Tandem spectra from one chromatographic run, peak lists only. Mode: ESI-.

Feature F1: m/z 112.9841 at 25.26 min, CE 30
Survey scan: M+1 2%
strong (>30%): 68.994
weak (<5%): 112.984

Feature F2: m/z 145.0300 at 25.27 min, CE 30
strong (>30%): 145.030
medium (5-30%): 87.025 101.004
weak (<5%): 136.984

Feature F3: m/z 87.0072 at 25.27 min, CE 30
strong (>30%): 72.592 87.007
medium (5-30%): 69.091

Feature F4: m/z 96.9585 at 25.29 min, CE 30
strong (>30%): 78.958 96.959
weak (<5%): 79.956

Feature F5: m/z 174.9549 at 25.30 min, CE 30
strong (>30%): 101.004 146.960
medium (5-30%): 72.991 75.007 100.007 118.965 130.943 145.029 146.025
weak (<5%): 117.036

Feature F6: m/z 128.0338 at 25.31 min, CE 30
strong (>30%): 71.477 128.033
medium (5-30%): 103.379

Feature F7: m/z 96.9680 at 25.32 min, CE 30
strong (>30%): 78.958
medium (5-30%): 79.956

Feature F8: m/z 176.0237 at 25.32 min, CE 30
strong (>30%): 101.004 146.025 146.960
medium (5-30%): 72.992 78.958 100.007 131.014 133.030 145.029 174.007

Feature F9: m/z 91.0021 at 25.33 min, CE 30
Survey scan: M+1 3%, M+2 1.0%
strong (>30%): 54.668 59.685 70.532

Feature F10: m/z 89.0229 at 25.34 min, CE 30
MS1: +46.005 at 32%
strong (>30%): 89.023
medium (5-30%): 59.013 60.992 72.992
weak (<5%): 63.893 64.951

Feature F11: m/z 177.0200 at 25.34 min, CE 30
strong (>30%): 101.004
medium (5-30%): 78.958 100.007 131.014 133.030 141.868 146.026 175.004 177.020
weak (<5%): 134.025

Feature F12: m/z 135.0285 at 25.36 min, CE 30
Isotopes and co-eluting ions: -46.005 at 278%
strong (>30%): 62.898 75.007 87.007 91.967 97.889 107.034 135.028

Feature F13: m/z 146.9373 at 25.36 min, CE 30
strong (>30%): 53.510 67.817 71.161 87.441 101.004 102.362 102.947

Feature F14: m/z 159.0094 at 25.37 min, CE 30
strong (>30%): 159.009
medium (5-30%): 101.004 130.983
weak (<5%): 59.013 72.992 86.993 100.007 115.019 116.003 141.868

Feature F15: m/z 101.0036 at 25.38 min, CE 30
strong (>30%): 101.004
medium (5-30%): 52.557 72.108 86.305
weak (<5%): 64.760 70.775

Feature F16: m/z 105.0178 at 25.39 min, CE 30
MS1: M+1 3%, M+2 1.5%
strong (>30%): 72.992 105.018
medium (5-30%): 59.012 75.007

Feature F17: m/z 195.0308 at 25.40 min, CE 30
strong (>30%): 160.841
medium (5-30%): 89.004
weak (<5%): 116.998 130.991

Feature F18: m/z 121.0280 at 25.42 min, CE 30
strong (>30%): 121.028
weak (<5%): 51.876 58.993 71.614 74.151 94.265 113.757 117.802

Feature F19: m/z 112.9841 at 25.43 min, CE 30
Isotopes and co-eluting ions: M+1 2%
strong (>30%): 68.995
medium (5-30%): 112.984

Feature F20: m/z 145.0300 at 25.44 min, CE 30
strong (>30%): 145.031
medium (5-30%): 87.025 101.004
weak (<5%): 75.964

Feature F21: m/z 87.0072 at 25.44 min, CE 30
strong (>30%): 87.008

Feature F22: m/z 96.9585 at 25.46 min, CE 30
strong (>30%): 78.958 96.959
weak (<5%): 79.956

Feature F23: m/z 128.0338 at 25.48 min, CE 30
strong (>30%): 71.473 128.033
medium (5-30%): 65.946 66.672 67.548 73.960 75.726 77.695

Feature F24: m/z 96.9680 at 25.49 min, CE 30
strong (>30%): 78.958
medium (5-30%): 79.956

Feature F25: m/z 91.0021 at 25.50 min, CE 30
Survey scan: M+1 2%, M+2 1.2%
strong (>30%): 56.960 58.843 59.718 71.582 81.609

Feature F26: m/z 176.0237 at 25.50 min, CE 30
strong (>30%): 101.004 146.025 146.960
medium (5-30%): 72.992 78.957 100.007 131.014 133.030 145.029 174.007

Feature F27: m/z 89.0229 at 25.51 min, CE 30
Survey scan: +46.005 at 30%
strong (>30%): 89.023
medium (5-30%): 59.013 60.992 72.992

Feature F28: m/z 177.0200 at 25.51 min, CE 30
strong (>30%): 101.004
medium (5-30%): 78.958 100.007 131.014 133.030 141.868 146.026 175.004 177.020

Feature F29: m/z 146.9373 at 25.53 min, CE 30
strong (>30%): 63.140 101.004 102.947 105.604 117.652 121.458

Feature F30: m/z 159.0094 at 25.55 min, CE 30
strong (>30%): 159.009
medium (5-30%): 100.007 101.004 130.983
weak (<5%): 92.097 102.987 114.988 116.003 137.964 141.868

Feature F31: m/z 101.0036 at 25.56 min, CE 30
strong (>30%): 101.004
medium (5-30%): 57.033
weak (<5%): 55.027 74.023

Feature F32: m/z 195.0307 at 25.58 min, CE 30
strong (>30%): 160.841
medium (5-30%): 89.003
weak (<5%): 130.991

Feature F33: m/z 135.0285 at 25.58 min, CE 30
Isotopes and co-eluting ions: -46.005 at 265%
strong (>30%): 75.007 107.035 135.028

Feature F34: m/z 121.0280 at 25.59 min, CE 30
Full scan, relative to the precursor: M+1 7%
strong (>30%): 121.028
weak (<5%): 71.363 88.460 94.028 96.485 109.826 112.651

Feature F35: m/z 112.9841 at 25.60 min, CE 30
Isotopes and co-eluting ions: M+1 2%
strong (>30%): 68.994
medium (5-30%): 112.984

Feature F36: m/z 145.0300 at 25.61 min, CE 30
strong (>30%): 145.030
medium (5-30%): 87.024 101.004
weak (<5%): 100.008

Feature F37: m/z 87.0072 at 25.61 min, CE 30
strong (>30%): 87.007
medium (5-30%): 72.593 79.827 82.464

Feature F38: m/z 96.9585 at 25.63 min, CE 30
strong (>30%): 78.958 96.959
weak (<5%): 79.956

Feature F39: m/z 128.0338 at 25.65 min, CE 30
strong (>30%): 71.476 128.033
medium (5-30%): 59.778 93.474

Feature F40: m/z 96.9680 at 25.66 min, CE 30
strong (>30%): 78.958
medium (5-30%): 79.956

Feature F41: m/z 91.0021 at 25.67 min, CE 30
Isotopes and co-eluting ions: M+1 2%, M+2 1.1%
strong (>30%): 59.484 72.437 82.543

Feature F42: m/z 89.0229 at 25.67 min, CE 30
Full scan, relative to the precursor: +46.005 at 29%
strong (>30%): 89.023
medium (5-30%): 59.013 60.992 72.511
weak (<5%): 57.256 86.722

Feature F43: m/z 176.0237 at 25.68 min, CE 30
strong (>30%): 100.007 101.004 146.025 146.960
medium (5-30%): 72.992 78.958 131.014 132.034 133.030 145.029

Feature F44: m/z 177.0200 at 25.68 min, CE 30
strong (>30%): 101.004
medium (5-30%): 78.957 100.007 131.014 133.030 141.866 146.026 175.004 177.019
weak (<5%): 158.925

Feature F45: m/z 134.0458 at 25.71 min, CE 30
strong (>30%): 134.045
medium (5-30%): 75.007 87.007 107.035
weak (<5%): 129.864

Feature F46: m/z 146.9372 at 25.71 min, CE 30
strong (>30%): 52.412 54.986 92.438 102.947 110.938

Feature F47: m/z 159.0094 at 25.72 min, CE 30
strong (>30%): 159.009
medium (5-30%): 100.007 101.004 130.983
weak (<5%): 71.879 75.007 97.065 102.987 114.988 116.003

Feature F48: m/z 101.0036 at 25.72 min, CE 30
strong (>30%): 101.004
medium (5-30%): 71.596
weak (<5%): 51.678

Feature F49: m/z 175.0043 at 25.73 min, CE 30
strong (>30%): 101.004 146.025 146.960
medium (5-30%): 72.991 75.007 100.007 118.965 130.942 145.029

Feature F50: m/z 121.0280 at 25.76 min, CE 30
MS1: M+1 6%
strong (>30%): 121.028
weak (<5%): 57.232 71.309 75.277 117.107

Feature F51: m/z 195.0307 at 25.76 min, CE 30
strong (>30%): 160.841
medium (5-30%): 89.004
weak (<5%): 116.998 130.991

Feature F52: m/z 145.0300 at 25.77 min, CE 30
strong (>30%): 145.030
medium (5-30%): 87.025 101.004
weak (<5%): 59.929

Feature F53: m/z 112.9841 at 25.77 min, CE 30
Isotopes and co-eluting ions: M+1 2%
strong (>30%): 68.994
medium (5-30%): 112.984

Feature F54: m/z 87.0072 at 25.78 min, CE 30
strong (>30%): 87.007
medium (5-30%): 69.711 75.398

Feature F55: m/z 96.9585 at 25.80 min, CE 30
strong (>30%): 78.958 96.959
weak (<5%): 79.956

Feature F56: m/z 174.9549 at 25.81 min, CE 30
strong (>30%): 101.004 146.960
medium (5-30%): 72.991 75.007 100.007 118.965 130.943 145.029 146.025
weak (<5%): 117.034

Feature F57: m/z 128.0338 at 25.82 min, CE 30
strong (>30%): 71.474 128.033
medium (5-30%): 67.098 67.545 75.405 77.291 80.410 109.767 119.788

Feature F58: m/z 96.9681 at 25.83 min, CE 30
strong (>30%): 78.958
medium (5-30%): 79.956

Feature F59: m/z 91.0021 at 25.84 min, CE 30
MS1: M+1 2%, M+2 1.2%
strong (>30%): 55.673 85.599

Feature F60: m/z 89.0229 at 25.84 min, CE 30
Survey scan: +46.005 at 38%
strong (>30%): 89.023
medium (5-30%): 59.012 72.992
weak (<5%): 60.992 65.885 71.012 84.043

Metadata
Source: Homo sapiens
Instrument: Agilent 6545 QTOF
Sample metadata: genotype: control (empty vector); extract: 80% methanol; material: breast cancer cells; strain: MDA-MB-231; chromatography: Reversed phase; Agilent InfityLab Poroshell 120 SB-C18 (100 x 2.1mm, 2.7um)
Dataset: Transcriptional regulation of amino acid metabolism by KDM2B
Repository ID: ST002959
